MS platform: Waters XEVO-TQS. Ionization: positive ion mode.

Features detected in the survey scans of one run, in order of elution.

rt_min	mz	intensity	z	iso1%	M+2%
10.44	306.525	6.8e6	-	-	-
10.48	388.948	5.7e6	-	-	-
10.48	488.693	5.2e6	-	-	-
10.51	363.113	6.7e6	-	-	-
10.51	141.976	6.5e6	-	-	-
10.51	142.039	6.4e6	-	-	-
10.55	281.507	6.9e6	-	-	-
10.55	114.433	6.4e6	-	-	-
10.58	409.175	9.3e6	-	-	-
10.58	279.050	6.4e6	-	-	-
10.58	90.734	6.4e6	-	-	-
10.61	90.923	8.0e6	-	-	-
10.61	91.238	7.6e6	-	-	-
10.61	460.781	6.9e6	-	-	-
10.61	278.672	5.4e6	-	-	-
10.65	125.904	8.0e6	-	-	-
10.65	91.301	6.8e6	-	-	-
10.65	376.220	6.4e6	-	-	-
10.68	160.065	1.8e7	-	-	-
10.68	159.939	1.6e7	-	-	-
10.68	159.687	1.4e7	-	-	-
10.68	126.156	8.4e6	-	-	-
10.68	327.573	7.0e6	-	-	-
10.68	126.030	6.8e6	-	-	-
10.68	126.219	6.4e6	-	-	-
10.68	125.967	6.2e6	-	-	-
10.71	160.317	1.9e7	-	-	-
10.71	160.191	1.8e7	-	-	-
10.71	159.876	1.8e7	-	-	-
10.71	160.128	1.8e7	-	-	-
10.71	160.254	1.7e7	-	-	-
10.71	159.813	1.6e7	-	-	-
10.71	160.380	1.6e7	-	-	-
10.71	160.002	1.5e7	-	-	-
10.71	159.750	1.4e7	-	-	-
10.71	160.443	1.3e7	-	-	-
10.71	159.623	1.3e7	-	-	-
10.71	160.506	8.3e6	-	-	-
10.71	126.093	7.2e6	-	-	-
10.71	376.157	6.0e6	-	-	-
